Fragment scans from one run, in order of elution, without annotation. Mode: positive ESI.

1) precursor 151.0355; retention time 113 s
ions = [(94.0698, 190), (101.9556, 109), (107.0728, 109), (108.9047, 143), (109.0668, 107), (120.0788, 250), (128.8259, 59), (134.0975, 464), (134.1475, 88), (134.9324, 81), (135.1044, 999), (136.0119, 124), (136.1048, 145), (148.1141, 128)]

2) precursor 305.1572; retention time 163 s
ions = [(105.0718, 92), (133.0434, 109), (144.0132, 107), (156.8874, 105), (160.9240, 113), (163.0237, 73), (165.0425, 85), (207.0575, 96), (229.0237, 83), (233.9410, 113), (237.8874, 145), (245.8978, 86), (282.9398, 77), (305.1568, 999)]

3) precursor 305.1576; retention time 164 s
ions = [(101.9494, 78), (139.0552, 72), (183.0290, 78), (197.0099, 62), (206.0446, 58), (226.9229, 93), (230.8733, 81), (234.9432, 116), (245.8943, 68), (267.9353, 65), (270.9997, 65), (273.1466, 64), (297.8780, 66), (305.1559, 999)]

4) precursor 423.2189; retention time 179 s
ions = [(169.0500, 110), (188.0278, 145), (198.0563, 112), (251.0268, 117), (267.0893, 117), (288.8758, 110), (313.1976, 92), (314.0576, 141), (317.2009, 92), (320.0500, 130), (332.2047, 128), (406.2592, 90), (418.8752, 106), (423.2181, 999)]

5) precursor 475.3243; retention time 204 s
ions = [(147.0821, 81), (186.9982, 66), (213.0401, 73), (237.1794, 66), (250.9392, 74), (256.8948, 73), (259.1486, 92), (288.0484, 85), (306.1207, 92), (325.8915, 96), (340.8325, 70), (417.1877, 76), (443.0604, 72), (475.3230, 999)]

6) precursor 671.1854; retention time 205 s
ions = [(45.0026, 93), (109.0299, 122), (127.0344, 126), (145.0424, 102), (205.1238, 104), (386.1028, 91), (453.0952, 91), (540.7317, 91), (554.8171, 116), (562.0079, 93), (569.1453, 158), (569.6630, 128), (639.9065, 99), (671.1871, 999)]

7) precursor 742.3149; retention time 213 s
ions = [(246.1293, 171), (257.7151, 169), (483.2256, 177), (500.2368, 324), (501.2382, 196), (546.8062, 174), (603.2500, 220), (605.2283, 158), (621.2867, 999), (622.2458, 289), (622.2823, 291), (623.2938, 196), (623.4249, 196), (742.3039, 250)]

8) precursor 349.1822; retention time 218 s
ions = [(100.0418, 176), (148.0444, 160), (189.0396, 191), (195.8783, 191), (198.9767, 204), (206.1227, 148), (230.0918, 170), (233.0993, 237), (246.8920, 210), (272.9275, 182), (291.1170, 188), (328.9131, 166), (340.9135, 151), (349.1827, 999)]

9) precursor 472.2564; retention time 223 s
ions = [(107.9661, 165), (138.0694, 140), (227.0736, 210), (249.1076, 151), (256.1043, 160), (325.8914, 151), (356.4238, 151), (373.8400, 171), (391.1126, 145), (395.9450, 221), (410.8783, 143), (412.1218, 168), (431.2140, 187), (472.2541, 999)]

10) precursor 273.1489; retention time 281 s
ions = [(97.9880, 340), (107.0844, 783), (113.9874, 967), (159.1140, 404), (172.9960, 305), (204.1195, 365), (211.1078, 460), (213.1323, 570), (222.1348, 545), (226.1181, 478), (235.1257, 344), (244.1340, 999), (253.1398, 776), (271.1954, 308)]

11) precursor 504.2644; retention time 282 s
ions = [(176.0775, 96), (212.1405, 105), (262.9074, 88), (277.8848, 86), (309.1296, 93), (390.3367, 138), (433.2539, 86), (469.2757, 103), (483.4883, 101), (487.2438, 106), (495.2697, 101), (497.2826, 91), (502.4421, 135), (504.2668, 999)]

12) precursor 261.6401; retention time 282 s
ions = [(105.0721, 694), (123.0421, 832), (145.1024, 749), (150.0513, 985), (151.0036, 819), (184.0652, 832), (190.0808, 874), (198.9570, 749), (213.9591, 999), (220.9260, 958), (230.2125, 902), (235.1274, 805), (236.9497, 722), (251.0844, 902)]

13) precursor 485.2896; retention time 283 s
ions = [(200.1575, 612), (241.1437, 752), (241.1932, 623), (250.9362, 644), (283.1516, 601), (322.2374, 644), (357.1682, 601), (358.1885, 644), (404.2013, 634), (408.9607, 612), (412.2901, 881), (415.3080, 601), (477.8252, 999), (483.2725, 644)]

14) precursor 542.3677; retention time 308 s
ions = [(139.1098, 104), (227.7971, 97), (236.1471, 108), (373.3787, 104), (402.8780, 101), (408.8802, 97), (409.8667, 99), (432.0206, 115), (469.9532, 110), (524.3558, 613), (524.5129, 120), (525.3657, 270), (526.3547, 113), (542.3657, 999)]

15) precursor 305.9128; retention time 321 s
ions = [(98.0019, 826), (133.0139, 639), (135.0045, 786), (177.0906, 706), (185.0141, 866), (185.2037, 586), (188.9438, 613), (193.9721, 706), (196.8907, 573), (224.0340, 520), (224.0906, 613), (247.1266, 999), (253.0656, 600), (267.0934, 680)]

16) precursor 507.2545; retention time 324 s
ions = [(189.1188, 138), (220.9318, 130), (246.9450, 150), (265.1421, 127), (279.1303, 138), (328.2671, 222), (349.1646, 135), (359.7946, 130), (384.9031, 135), (403.9131, 155), (426.1746, 140), (489.3086, 150), (505.3347, 283), (507.2582, 999)]

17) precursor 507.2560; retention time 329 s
ions = [(160.9873, 74), (203.0480, 77), (209.0759, 75), (259.0779, 59), (262.9169, 71), (265.1904, 89), (270.7843, 160), (345.2037, 53), (355.8039, 54), (370.9555, 64), (416.2204, 67), (456.2860, 114), (471.0620, 67), (507.2578, 999)]

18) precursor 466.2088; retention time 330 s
ions = [(213.1154, 176), (285.2428, 195), (303.0015, 176), (305.2122, 176), (373.2243, 176), (411.1968, 205), (413.7594, 208), (418.2286, 221), (425.0696, 205), (440.1700, 192), (448.2214, 999), (448.7230, 403), (449.2267, 246), (461.0512, 180)]

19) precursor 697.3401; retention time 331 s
ions = [(198.0429, 158), (314.9339, 148), (344.0737, 161), (348.8598, 178), (350.8924, 131), (357.6500, 148), (413.9220, 131), (436.9739, 124), (495.7973, 134), (516.8123, 134), (541.8339, 129), (575.9505, 129), (610.9365, 166), (697.3365, 999)]

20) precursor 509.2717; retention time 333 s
ions = [(107.9663, 112), (119.0852, 119), (186.1855, 153), (200.9523, 107), (213.1187, 109), (288.9241, 121), (311.1206, 162), (346.7739, 141), (355.0165, 112), (391.1524, 167), (420.2709, 138), (469.2244, 121), (507.2337, 124), (509.2739, 999)]

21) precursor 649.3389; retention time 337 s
ions = [(158.9651, 95), (193.0860, 86), (325.1624, 61), (327.1860, 77), (340.9499, 57), (458.8107, 63), (470.9628, 55), (487.2853, 70), (505.0660, 69), (525.0562, 75), (552.2414, 70), (596.3118, 58), (619.7334, 57), (649.3378, 999)]

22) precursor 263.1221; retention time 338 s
ions = [(112.0239, 129), (118.0284, 126), (120.0254, 126), (121.0239, 107), (123.0002, 129), (131.0005, 379), (131.0246, 109), (149.0584, 111), (156.0428, 176), (170.9241, 112), (175.0810, 150), (191.0283, 118), (255.8882, 120), (261.1311, 999)]

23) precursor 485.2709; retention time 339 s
ions = [(95.0844, 118), (107.0892, 148), (131.0795, 108), (134.0881, 110), (147.1137, 106), (151.0771, 144), (163.1489, 116), (169.0300, 110), (211.1793, 146), (215.1842, 120), (307.1911, 106), (334.8739, 108), (393.1903, 108), (485.2697, 999)]

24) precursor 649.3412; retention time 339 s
ions = [(131.0884, 202), (139.0700, 188), (158.9627, 202), (219.2079, 195), (265.1813, 202), (291.2055, 226), (292.8993, 181), (437.1945, 999), (438.2108, 335), (468.8670, 188), (499.1891, 212), (514.9052, 205), (589.1317, 202), (649.3387, 308)]

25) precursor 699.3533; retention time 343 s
ions = [(121.1007, 224), (147.1012, 181), (161.0908, 191), (162.9909, 185), (163.1434, 188), (178.1088, 191), (201.1279, 386), (226.9522, 244), (268.2098, 188), (345.1260, 221), (377.2689, 198), (554.0244, 241), (670.7988, 185), (699.3547, 999)]

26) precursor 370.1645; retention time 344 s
ions = [(93.0709, 257), (158.9954, 250), (159.9059, 234), (165.0531, 260), (199.0327, 335), (208.1138, 244), (219.0488, 368), (228.0553, 339), (236.9250, 260), (289.1355, 999), (293.0543, 355), (311.0697, 361), (342.1888, 325), (370.1626, 524)]

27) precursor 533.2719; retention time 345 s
ions = [(107.9744, 129), (134.9882, 174), (194.2021, 182), (211.2012, 155), (212.2108, 132), (230.2244, 153), (249.1139, 140), (262.9171, 145), (286.2421, 148), (369.2099, 148), (377.1876, 179), (389.2296, 132), (430.1360, 129), (533.2704, 999)]

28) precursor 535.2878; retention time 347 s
ions = [(104.1050, 55), (107.9676, 75), (158.9632, 52), (290.1524, 54), (309.2303, 53), (331.1862, 52), (361.2183, 71), (381.1892, 57), (432.8346, 59), (434.9405, 59), (439.2053, 55), (477.2844, 55), (533.2775, 76), (535.2865, 999)]

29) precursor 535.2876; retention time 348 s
ions = [(104.1043, 257), (137.0586, 134), (194.9377, 222), (204.0589, 121), (222.1224, 107), (223.0577, 105), (264.9344, 132), (287.8894, 105), (377.2183, 113), (383.0542, 113), (383.1835, 107), (384.9223, 105), (451.2961, 162), (535.2864, 999)]

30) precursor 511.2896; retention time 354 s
ions = [(104.1058, 125), (129.0769, 46), (132.1055, 51), (147.1205, 45), (160.1298, 71), (173.1346, 40), (175.1463, 45), (241.2081, 40), (259.2159, 45), (298.8997, 45), (341.2326, 46), (432.9220, 42), (509.3046, 50), (511.2879, 999)]

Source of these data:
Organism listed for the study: Scleractinia
Mass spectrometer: maXis
Preparation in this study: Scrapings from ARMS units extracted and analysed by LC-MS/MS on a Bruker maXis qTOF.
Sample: material: ARMS unit scrapings; method: maXis qTOF LC-MS; setting: coral reef with pH gradient, Papua New Guinea
Project: Papua New Guinea pH gradient ARMS
Accession: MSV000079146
